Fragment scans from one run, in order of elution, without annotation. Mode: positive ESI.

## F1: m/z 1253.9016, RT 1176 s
218.0640|0.08, 371.4520|0.07, 441.3024|0.07, 445.2415|0.08, 528.7005|0.09, 537.4830|0.17, 538.4867|0.05, 571.4241|0.09, 587.4889|0.07, 591.4754|0.10
591.6933|0.07, 592.4926|0.07, 593.2823|0.08, 596.2773|0.07, 596.5884|0.07, 640.7159|0.07, 651.1161|0.07, 685.4336|1.00, 686.4408|0.68, 687.4384|0.14
688.0363|0.05, 689.4343|0.05, 833.6237|0.08, 901.6068|0.09, 902.6003|0.07

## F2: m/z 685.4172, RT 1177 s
133.1048|0.66, 176.1358|0.63, 215.1492|1.00, 222.1388|0.81, 232.1392|0.70, 233.1897|0.61, 242.1492|0.69, 288.1304|0.75, 307.1794|0.64, 308.3072|0.67
318.1242|0.63, 335.1447|0.75, 347.3066|0.77, 387.2637|0.66, 395.2834|0.63, 439.7580|0.67, 480.3195|0.73, 498.9084|0.66, 521.2575|0.80, 546.4340|0.61
550.1812|0.80, 553.8052|0.66, 584.6357|0.69, 597.9694|0.70, 637.6962|0.78, 660.3101|0.67, 666.6313|0.67, 670.0016|0.86, 673.5767|0.69, 680.9059|0.67
681.5189|0.64, 683.3343|0.64, 683.3752|0.66, 683.5736|0.78, 683.6207|0.64

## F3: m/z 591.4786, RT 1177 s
151.1436|0.28, 173.0802|0.23, 190.9887|0.35, 217.1008|0.27, 277.2250|0.28, 299.2531|0.31, 327.3419|0.30, 328.2969|0.41, 330.0013|0.47, 333.1291|0.32
340.3608|0.25, 343.1314|0.26, 353.2256|0.34, 394.1801|0.31, 422.8099|0.26, 477.4274|0.26, 484.1570|0.32, 501.4814|0.35, 528.4438|0.31, 544.2912|0.28
557.5870|0.46, 573.5667|0.30, 574.5014|0.30, 588.4095|0.25, 589.2987|0.43, 589.3883|1.00, 589.4540|0.50, 589.5023|0.28

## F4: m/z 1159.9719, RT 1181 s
217.1038|0.03, 249.0425|0.04, 321.2345|0.03, 326.3596|0.03, 349.2772|0.03, 373.6646|0.04, 420.3253|0.04, 444.1667|0.04, 448.4430|0.03, 456.3042|0.03
484.5601|0.04, 492.4061|0.04, 493.4062|0.08, 494.2603|0.04, 496.9321|0.03, 498.2952|0.03, 502.2707|0.04, 579.2629|0.03, 588.7432|0.04, 589.5162|0.04
591.2028|0.04, 591.3395|0.04, 591.4930|1.00, 592.4967|0.43, 593.5039|0.12, 594.5193|0.05, 674.4965|0.04, 685.4240|0.06, 686.4279|0.05, 687.3979|0.03
699.4263|0.03, 901.5956|0.10, 904.6082|0.03, 1095.9775|0.04, 1123.7136|0.05, 1159.9862|0.04

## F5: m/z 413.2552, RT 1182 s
136.1115|0.68, 171.0096|0.87, 173.0813|0.41, 177.0962|0.54, 245.1287|0.44, 262.2291|0.48, 266.2767|0.58, 277.1357|0.63, 279.0076|0.68, 279.1140|0.51
295.7791|0.46, 301.1396|0.51, 329.2466|0.96, 341.7578|0.51, 353.0688|0.56, 371.1631|1.00, 384.2812|0.46, 411.1822|0.58, 411.2737|0.58, 411.3305|0.97

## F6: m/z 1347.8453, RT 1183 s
337.2433|0.05, 428.3411|0.04, 448.4180|0.04, 465.3282|0.04, 473.6646|0.04, 516.9407|0.05, 560.6984|0.05, 685.1042|0.04, 685.4365|1.00, 685.6735|0.04
686.0527|0.06, 686.1816|0.06, 686.4374|0.55, 687.4387|0.26, 687.9621|0.04, 688.4912|0.04, 689.5228|0.04, 690.2244|0.04, 840.8398|0.04, 901.5801|0.05
902.5762|0.12, 902.6371|0.03, 1146.9520|0.04, 1253.0306|0.05

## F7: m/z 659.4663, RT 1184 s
57.0772|0.07, 107.0946|0.09, 161.1304|0.08, 184.9527|0.08, 200.1879|0.08, 204.1527|0.08, 244.1542|0.08, 273.1869|0.11, 299.2532|0.07, 316.2278|0.08
360.2632|0.07, 372.9071|0.10, 375.8841|0.08, 383.1474|0.11, 412.2603|0.07, 439.2007|0.11, 457.3167|0.07, 495.2632|0.20, 497.2694|0.08, 545.9550|0.07
551.3196|0.11, 574.4968|0.09, 584.3663|0.07, 591.4963|1.00, 592.4927|0.48, 593.5068|0.14, 599.3917|0.08, 607.3865|0.15, 608.3751|0.09, 643.5051|0.07
656.4288|0.08, 656.5408|0.11, 657.4224|0.08, 657.5449|0.07, 657.9239|0.07, 659.4630|0.09

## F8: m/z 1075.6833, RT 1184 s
98.9843|0.05, 146.1136|0.05, 226.9496|0.06, 251.7321|0.05, 301.1419|0.10, 304.9683|0.07, 338.3919|0.05, 351.1191|0.05, 369.2531|0.05, 391.2811|0.06
399.2586|0.07, 403.4055|0.05, 407.3085|0.05, 411.3798|0.08, 412.3151|0.08, 413.2042|0.07, 413.2678|0.47, 414.2699|0.15, 415.1955|0.07, 415.2725|0.07
416.2141|0.05, 470.2614|0.06, 509.8466|0.06, 623.9541|0.07, 654.6045|0.06, 685.4342|1.00, 686.4388|0.37, 687.4399|0.22, 688.4292|0.07, 703.4327|0.05
901.5767|0.12, 902.5492|0.09, 902.5916|0.14, 903.5919|0.12, 904.5964|0.12, 1028.4890|0.06

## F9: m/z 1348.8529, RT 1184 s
52.0143|0.06, 367.1564|0.09, 487.1398|0.10, 495.5931|0.06, 498.9041|0.08, 591.4856|0.06, 623.1340|0.08, 685.4318|0.95, 685.6485|0.07, 685.9652|0.08
686.4364|1.00, 686.6293|0.07, 686.8189|0.07, 687.4432|0.20, 687.5494|0.06, 688.4662|0.05, 689.4523|0.09, 690.1771|0.06, 691.1604|0.07, 691.3797|0.05
691.5687|0.07, 780.5405|0.07, 861.6926|0.06, 901.5672|0.17, 901.6092|0.12, 902.2991|0.06, 902.5776|0.07, 912.6359|0.06, 978.9792|0.08, 1065.9158|0.06

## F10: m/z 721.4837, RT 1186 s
120.9628|0.05, 135.0430|0.06, 149.0513|0.05, 149.1291|0.05, 165.1597|0.05, 191.1812|0.05, 204.1640|0.08, 299.2462|0.04, 322.1518|0.04, 336.2130|0.05
363.1664|0.05, 379.9000|0.05, 421.2765|0.06, 439.2023|0.11, 440.2105|0.05, 495.2531|0.20, 496.2441|0.05, 497.5000|0.05, 501.3431|0.05, 536.8914|0.05
551.3281|0.11, 552.3306|0.07, 589.1874|0.05, 591.5107|0.05, 663.4522|0.24, 664.4549|0.14, 665.4473|0.05, 685.4327|1.00, 685.6639|0.07, 686.4424|0.09
703.4534|0.05, 717.4700|0.05, 718.4224|0.07, 719.4630|0.09, 719.4743|0.12, 721.4872|0.20

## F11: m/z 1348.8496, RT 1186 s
137.1537|0.04, 229.0080|0.04, 259.9390|0.03, 265.9550|0.03, 350.1536|0.04, 395.2082|0.03, 426.3615|0.03, 438.5049|0.03, 536.1122|0.03, 563.4583|0.03
578.5587|0.03, 580.9980|0.04, 604.6607|0.03, 609.4568|0.03, 663.4437|0.03, 664.5003|0.03, 685.2650|0.04, 685.4366|1.00, 686.4387|0.38, 687.4313|0.12
687.5559|0.03, 688.4344|0.05, 689.5734|0.03, 689.8577|0.03, 694.9170|0.03, 775.9648|0.03, 782.8607|0.03, 783.0723|0.03, 901.5822|0.08, 902.6121|0.04
908.1852|0.03, 908.4792|0.03, 1241.9852|0.03, 1251.8177|0.03, 1345.5796|0.03, 1348.8595|0.10

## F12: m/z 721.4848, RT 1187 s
157.0809|0.05, 158.9624|0.05, 186.1185|0.04, 236.9799|0.04, 267.2778|0.04, 325.1562|0.04, 354.0529|0.04, 362.0295|0.04, 407.9113|0.05, 447.8952|0.04
470.3174|0.04, 492.2755|0.05, 495.2646|0.15, 496.2664|0.09, 503.3687|0.04, 504.1057|0.04, 551.3171|0.15, 552.3420|0.05, 553.3137|0.04, 592.4853|0.05
607.3940|0.06, 653.4236|0.05, 663.4548|0.27, 663.5465|0.04, 664.4507|0.06, 665.4574|0.06, 684.2184|0.04, 685.4347|1.00, 686.4297|0.13, 698.8791|0.05
701.6706|0.04, 705.7203|0.04, 718.4370|0.05, 718.6007|0.04, 719.4499|0.06, 721.4871|0.17

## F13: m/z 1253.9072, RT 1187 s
215.9850|0.04, 350.9102|0.04, 362.9228|0.05, 377.1508|0.04, 385.1828|0.04, 408.8927|0.05, 539.8750|0.04, 559.5298|0.04, 573.1475|0.04, 578.8079|0.04
583.2266|0.04, 588.5336|0.04, 589.4003|0.05, 590.4348|0.04, 591.3909|0.07, 591.4959|0.08, 592.4965|0.15, 596.5832|0.04, 646.8059|0.04, 647.2565|0.04
684.8538|0.04, 685.4295|1.00, 686.4349|0.34, 686.6102|0.05, 687.1494|0.04, 687.4473|0.10, 689.8968|0.05, 791.4607|0.04, 901.5790|0.04, 902.5803|0.06
903.5536|0.04, 904.6323|0.05, 967.5973|0.05, 1108.1155|0.04, 1251.8536|0.04, 1253.8889|0.09

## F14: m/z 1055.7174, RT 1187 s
153.0558|0.07, 216.9250|0.07, 217.0921|0.08, 268.9628|0.07, 273.2493|0.08, 333.1073|0.07, 335.1994|0.07, 348.6805|0.07, 362.9239|0.08, 383.1659|0.08
391.0528|0.07, 391.2320|0.12, 393.2166|0.07, 393.2942|0.84, 394.2968|0.31, 395.2936|0.12, 397.2750|0.07, 418.9920|0.07, 488.7709|0.08, 490.0567|0.07
492.9734|0.07, 504.2264|0.07, 537.2191|0.07, 591.4890|0.12, 651.8422|0.08, 685.4330|1.00, 686.4396|0.50, 687.4467|0.22, 688.4398|0.07, 698.9896|0.07
703.4168|0.08, 850.9524|0.07, 859.6547|0.07, 901.5659|0.18, 904.5844|0.08, 1053.9667|0.07

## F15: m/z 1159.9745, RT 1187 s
146.1136|0.05, 164.9143|0.04, 226.9526|0.04, 236.9922|0.05, 247.9819|0.05, 263.2516|0.04, 278.1006|0.04, 287.8771|0.04, 322.2592|0.05, 380.2650|0.05
388.8282|0.04, 424.3421|0.04, 459.9229|0.05, 479.4649|0.04, 492.4134|0.08, 495.3494|0.05, 496.4043|0.05, 498.4818|0.04, 500.3589|0.04, 503.3553|0.04
505.2549|0.05, 518.1948|0.06, 547.4628|0.04, 589.4485|0.05, 590.4734|0.05, 591.3734|0.06, 591.4943|1.00, 592.5009|0.28, 593.5076|0.13, 597.8917|0.06
702.3963|0.06, 713.1581|0.05, 793.4442|0.04, 901.5876|0.04, 903.5882|0.06, 1021.7148|0.04

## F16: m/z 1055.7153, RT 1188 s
226.9486|0.10, 265.2586|0.05, 265.9560|0.05, 294.9384|0.05, 310.3105|0.05, 337.1310|0.04, 358.9395|0.05, 379.2965|0.05, 390.2241|0.05, 391.2864|0.05
393.1745|0.05, 393.2964|0.63, 394.3002|0.13, 396.3144|0.06, 397.2778|0.05, 398.3354|0.07, 399.1963|0.06, 413.9851|0.05, 439.2238|0.05, 439.2989|0.06
476.9812|0.05, 483.3883|0.05, 486.9137|0.08, 647.4410|0.05, 674.3696|0.05, 682.4050|0.05, 685.2833|0.05, 685.4364|1.00, 685.5647|0.05, 685.6376|0.05
686.4358|0.49, 687.4367|0.11, 762.5093|0.05, 769.8091|0.05, 901.5624|0.09, 918.5411|0.05

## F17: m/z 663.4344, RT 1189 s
147.1190|0.19, 237.1920|0.14, 253.8404|0.18, 283.9403|0.15, 295.7728|0.13, 316.2357|0.16, 324.7050|0.13, 328.0815|0.15, 328.2943|0.19, 439.2017|0.72
440.2079|0.31, 441.2113|0.12, 442.2404|0.14, 464.8914|0.14, 495.2652|1.00, 496.2672|0.60, 524.4724|0.15, 533.3570|0.14, 551.3229|0.28, 551.4487|0.13
553.3479|0.12, 566.8906|0.12, 584.3438|0.13, 591.3024|0.17, 591.4974|0.41, 592.4922|0.90, 593.4936|0.39, 594.5023|0.20, 607.3862|0.35, 608.3898|0.16
624.9207|0.12, 628.3934|0.12, 641.4127|0.14, 647.4911|0.12, 660.4591|0.15, 661.4758|0.24

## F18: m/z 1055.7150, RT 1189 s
89.9924|0.05, 128.9564|0.04, 135.0041|0.04, 185.1211|0.04, 200.0336|0.04, 226.9525|0.13, 245.0762|0.04, 304.9726|0.04, 306.2077|0.06, 327.1917|0.04
337.1308|0.05, 362.9310|0.05, 368.1972|0.04, 391.3058|0.08, 393.1570|0.05, 393.2962|0.85, 393.3630|0.04, 394.3015|0.17, 395.3025|0.05, 396.2968|0.04
397.2909|0.07, 399.2040|0.06, 421.0246|0.04, 488.9967|0.04, 501.7993|0.06, 572.3058|0.04, 685.2724|0.04, 685.4345|1.00, 685.6386|0.04, 686.4382|0.34
687.4372|0.09, 688.4427|0.07, 691.0001|0.04, 709.5980|0.04, 760.4601|0.05, 901.5971|0.05

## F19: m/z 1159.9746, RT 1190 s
226.9534|0.09, 249.9360|0.05, 265.9564|0.05, 265.9818|0.04, 266.9695|0.04, 268.7938|0.05, 346.9627|0.04, 347.0925|0.05, 401.9367|0.04, 428.3461|0.05
437.8814|0.08, 440.1166|0.04, 448.5074|0.06, 465.2213|0.04, 466.2141|0.04, 494.5758|0.04, 495.5900|0.05, 518.4635|0.04, 535.1604|0.05, 547.4597|0.04
580.0264|0.05, 587.3644|0.05, 590.1849|0.04, 591.4951|1.00, 592.4962|0.31, 593.5022|0.12, 594.4994|0.06, 594.9039|0.04, 685.5433|0.04, 741.8587|0.04
859.4297|0.05, 901.5963|0.05, 962.1284|0.04, 1113.9235|0.05, 1134.7930|0.04, 1156.2993|0.05

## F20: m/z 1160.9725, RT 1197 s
158.9673|0.23, 173.0717|0.07, 226.9513|0.31, 294.9474|0.06, 320.8704|0.07, 323.0991|0.06, 359.0021|0.08, 362.9340|0.08, 391.7179|0.06, 401.9312|0.06
430.9183|0.06, 431.9028|0.07, 466.2597|0.07, 470.1875|0.07, 473.1052|0.06, 498.9025|0.16, 516.3247|0.07, 540.8878|0.07, 587.5408|0.09, 588.0716|0.07
591.4912|1.00, 592.4957|0.55, 593.4857|0.15, 593.5167|0.18, 616.7949|0.07, 629.0848|0.07, 675.8820|0.07, 685.4053|0.06, 702.8704|0.09, 872.7815|0.06
875.8477|0.07, 881.8190|0.07, 901.6052|0.08, 1038.3221|0.07, 1063.4209|0.07, 1076.7943|0.07

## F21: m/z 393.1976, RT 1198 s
125.9387|0.87, 205.9059|0.67, 318.8816|0.69, 362.9285|0.75, 366.9170|1.00, 372.2356|1.00, 391.2702|0.69

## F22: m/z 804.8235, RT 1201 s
142.1613|0.06, 158.9632|0.19, 164.0923|0.06, 191.0658|0.06, 226.8896|0.08, 226.9504|1.00, 227.9552|0.06, 287.9076|0.07, 294.9393|0.11, 348.4315|0.06
362.9228|0.33, 363.9294|0.11, 370.2100|0.06, 398.8491|0.07, 430.9155|0.37, 431.9225|0.06, 432.9214|0.10, 439.1599|0.06, 469.9334|0.06, 498.8868|0.15
498.9231|0.13, 499.9139|0.06, 551.9568|0.06, 566.8940|0.15, 591.4857|0.14, 603.5164|0.06, 634.8736|0.14, 642.8536|0.07, 666.3438|0.07, 669.2550|0.06
702.8481|0.21, 703.8673|0.06, 732.4863|0.06, 734.5185|0.06, 770.8394|0.08, 802.4175|0.06

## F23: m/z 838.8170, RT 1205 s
84.0846|0.05, 158.9629|0.08, 161.1791|0.07, 173.0780|0.38, 174.0864|0.04, 176.0244|0.05, 212.8325|0.05, 226.7647|0.05, 226.9528|1.00, 227.9515|0.08
228.9429|0.05, 242.9203|0.05, 256.0496|0.05, 266.1446|0.05, 308.2631|0.05, 310.9247|0.05, 343.1293|0.04, 362.9272|0.21, 362.9937|0.05, 379.0721|0.05
379.9058|0.05, 430.4668|0.06, 430.8220|0.05, 430.9207|0.09, 432.9248|0.05, 442.9153|0.05, 492.8961|0.06, 498.9019|0.07, 498.9537|0.10, 499.9160|0.07
566.8926|0.17, 566.9484|0.07, 634.8799|0.07, 702.8632|0.30, 703.8706|0.09, 770.8513|0.08

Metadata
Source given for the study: Microbial and fungal isolates from lichen
Mass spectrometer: maXis
Preparation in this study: Agar plugs extracted with 4:1 ethyl acetate-methanol plus 0.1% TFA, sonicated, dried, resuspended in acetonitrile; UHPLC Kinetex C18 with water/acetonitrile formic acid gradient, maXis Q-TOF, ESI positive, data-dependent MS/MS.
Material: agar culture extract
Study: Lichen isolates
MassIVE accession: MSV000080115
